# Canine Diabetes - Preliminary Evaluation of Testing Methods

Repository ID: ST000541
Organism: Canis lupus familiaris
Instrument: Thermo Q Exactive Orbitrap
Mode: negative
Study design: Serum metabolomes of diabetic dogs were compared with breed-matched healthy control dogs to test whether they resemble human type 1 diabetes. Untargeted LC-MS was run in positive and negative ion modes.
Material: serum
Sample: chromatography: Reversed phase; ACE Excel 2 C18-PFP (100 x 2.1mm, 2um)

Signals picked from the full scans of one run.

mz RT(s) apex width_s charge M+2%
205.0617 629 2.6e5 2 1 -
275.0900 629 3.4e5 2 1 -
301.0718 631 8.4e4 2 1 -
329.2332 632 1.8e5 3 1 -
287.1399 632 2.7e5 2 1 -
181.0870 633 4.7e5 3 1 -
310.1635 633 2.2e5 2 1 -
278.1527 633 1.0e5 2 1 32
173.1182 633 1.4e5 3 1 -
254.9790 633 3.0e5 5 1 10
119.9470 634 1.3e5 50 - -
327.1270 634 2.2e5 5 1 -
449.2757 636 6.2e5 2 1 5
439.2467 636 2.1e5 2 1 33
183.1025 636 9.0e4 4 - -
227.1289 637 1.4e5 3 1 -
137.0357 637 6.8e4 85 - -
243.1600 638 6.9e4 3 - -
169.0870 638 1.3e5 3 1 -
498.2896 640 3.9e5 4 1 9
236.1291 640 7.0e4 2 - -
218.0458 640 9.4e4 2 1 -
403.1124 641 8.0e4 2 1 -
254.0935 641 7.9e4 2 1 -
146.9661 641 1.0e5 50 - -
229.0538 642 1.1e5 5 - -
115.0400 642 3.7e5 2 1 -
361.1267 642 1.3e5 2 1 -
177.0919 642 1.2e5 2 1 -
373.1688 643 1.2e5 5 1 -
227.1289 644 1.7e5 3 1 -
129.9758 645 1.5e5 50 - -
225.1496 645 1.2e5 2 1 -
92.9276 645 7.4e4 50 - -
369.2280 646 3.0e5 2 1 4
283.1550 647 7.6e4 2 1 -
498.2896 649 4.3e5 4 1 8
556.3254 649 1.1e5 2 1 -
249.0225 650 4.9e5 5 1 4
169.0870 651 9.1e4 3 1 -
134.0071 652 1.1e5 2 - -
265.0174 652 7.2e4 4 - -
265.1078 652 3.6e5 2 - -
303.1348 652 1.6e5 2 1 -
157.0519 652 9.8e4 61 - -
229.0620 652 8.4e4 2 - -
166.0620 652 8.1e4 8 - -
119.0251 652 7.9e4 63 - -
376.0695 653 1.5e5 3 1 41
366.1142 653 5.4e5 3 1 -
290.0952 653 2.4e5 3 1 -
157.0639 653 2.3e5 2 - -
333.1453 653 1.9e5 2 1 -
84.0811 653 1.8e5 2 - -
428.0847 653 1.6e5 3 1 -
551.2560 653 1.5e5 2 1 -
545.2388 653 1.4e5 2 1 -
356.0128 653 1.1e5 2 1 61
328.1156 653 1.0e5 2 - -
356.0863 653 8.8e4 3 - -
314.1840 653 8.1e4 3 - -
155.8612 653 7.9e4 2 - -
736.3981 653 7.7e4 1 1 -
268.1132 653 6.9e4 2 - -
276.1449 653 5.0e5 2 1 -
315.1175 653 3.8e5 3 1 -
163.0625 653 2.5e5 13 - -
266.1164 653 2.2e5 2 - -
326.1276 653 2.0e5 3 - -
124.0516 653 1.6e5 95 - -
152.0466 653 1.1e5 42 - -
140.0466 653 1.0e5 24 - -
82.9714 653 8.5e4 166 - -
156.2698 653 8.3e4 2 - -
350.0689 653 8.3e4 3 - -
98.9954 653 8.0e4 2 - -
127.0513 653 7.6e4 64 - -
434.1015 653 7.1e4 3 - -
148.0517 653 1.6e5 43 1 -
133.0520 653 1.0e5 41 - -
164.0466 653 7.9e4 41 - -
126.0309 653 6.8e4 58 - -
376.1879 654 7.5e4 11 - -
187.1339 654 1.8e5 3 1 -
107.0250 656 1.2e5 49 - -
108.0202 656 1.1e5 49 - -
149.0469 656 9.2e4 23 - -
95.0248 656 8.0e4 52 - -
375.1844 656 3.6e5 11 - -
351.0760 656 1.4e5 2 1 -
357.0930 656 1.1e5 2 1 -
309.1707 656 9.8e4 2 1 -
197.9631 656 9.8e4 30 - -
397.2205 657 4.2e5 2 1 -
365.2098 657 2.1e5 2 1 29
166.0873 657 1.7e5 2 1 -
109.0406 657 4.0e5 83 1 -
122.0361 657 3.0e5 49 - -
136.0516 657 2.1e5 63 1 -
130.0411 657 1.9e5 80 - -
134.0361 657 1.6e5 64 - -
121.0520 657 1.3e5 17 - -
118.0411 657 1.1e5 89 - -
125.0357 657 1.1e5 67 - -
132.0568 657 1.1e5 49 - -
175.0623 657 9.3e4 24 - -
113.0355 657 9.0e4 74 - -
459.1916 657 7.1e4 2 1 -
248.9603 658 1.7e5 31 - -
241.1444 658 8.3e4 2 1 -
170.9442 658 7.9e4 31 - -
119.9470 658 1.4e5 31 - -
229.1444 659 3.6e5 2 1 -
129.9758 659 1.8e5 31 - -
341.1425 660 5.5e5 5 1 4
395.1823 660 8.3e4 2 1 -
557.3289 660 2.3e5 2 - -
624.3133 660 7.3e4 2 1 -
183.0046 662 1.2e5 3 - -
96.9693 662 2.6e5 31 - -
92.9276 662 6.9e4 31 - -
450.2791 664 9.6e4 4 1 -
439.2469 664 1.4e5 4 1 36
397.2206 664 4.2e5 2 1 4
365.2099 664 2.1e5 2 1 33
387.1918 664 7.0e4 2 1 32
449.2757 665 3.7e5 4 - -
310.9309 665 9.8e4 31 - -
92.0250 666 3.3e5 165 - -
120.0568 666 1.8e5 95 - -
232.9146 666 6.9e4 31 - -
179.0712 667 1.5e5 3 - -
180.0794 667 1.3e5 3 - -
85.0039 667 5.8e5 182 - -
251.1287 667 9.6e4 2 1 -
110.0359 668 1.9e5 54 1 -
307.1299 669 4.1e5 2 1 -
190.0509 669 1.8e5 2 - -
239.0596 670 2.0e5 3 - -
91.0296 670 7.5e4 32 - -
214.0721 671 2.0e5 2 1 -
373.1685 671 6.9e4 5 - -
288.1452 671 3.9e5 2 1 -
453.0182 671 1.4e5 2 1 32
237.0744 673 1.3e5 3 1 -
125.0972 673 8.6e4 3 - -
88.9877 673 3.2e5 10 - -
185.1182 673 2.0e5 6 1 -
243.1024 674 2.2e5 2 1 -
227.1289 677 3.2e5 2 1 -
313.2384 677 1.1e5 6 1 -
251.1288 677 8.2e4 2 1 -
199.0975 678 6.9e4 4 1 -
288.1452 678 3.6e5 2 1 -
214.0722 678 2.4e5 2 1 -
171.0665 678 1.7e5 3 1 -
180.8996 678 1.1e5 84 - -
253.1445 679 9.3e4 2 1 -
258.9156 679 8.0e4 31 - -
187.1339 679 1.9e5 2 1 -
88.0036 679 8.6e4 1 - -
290.1973 680 1.4e5 14 - -
188.9515 680 1.0e5 4 1 63
98.0245 682 7.6e4 10 - -
135.9710 683 3.3e5 115 - -
146.9660 683 1.2e5 30 - -
189.9315 683 9.5e4 31 - -
113.9889 684 1.7e5 85 - -
245.1182 684 1.7e5 2 1 -
313.1059 684 7.4e4 2 1 -
172.8675 684 7.0e4 16 - -
400.0987 685 4.5e5 3 1 -
349.1021 685 2.2e5 3 - -
462.0697 685 1.3e5 3 - -
390.0692 685 7.0e4 2 - -
221.0820 685 4.0e5 2 1 -
360.1112 685 1.4e5 3 - -
384.0540 685 8.0e4 2 - -
150.0671 685 7.6e4 2 - -
355.1580 685 2.7e5 5 - -
410.0535 685 1.6e5 3 - -
391.9934 685 1.2e5 3 - -
362.0998 685 2.1e5 4 - -
613.2077 685 1.9e5 2 1 -
366.0495 685 1.2e5 3 - -
189.7734 685 7.5e4 2 - -
91.0547 686 5.5e5 2 1 -
838.3524 686 2.2e5 2 1 -
389.9962 686 2.0e5 2 - -
619.2243 686 1.8e5 2 1 -
164.8359 686 1.3e5 6 - -
98.9955 686 8.3e4 2 - -
310.1295 686 3.4e5 2 1 -
832.3319 686 1.1e5 2 1 -
412.0560 686 7.9e4 2 - -
145.0519 686 3.1e5 12 - -
190.3239 686 9.1e4 2 - -
345.1563 686 7.8e4 2 - -
401.1836 686 1.1e5 2 - -
877.3605 686 1.0e5 1 1 -
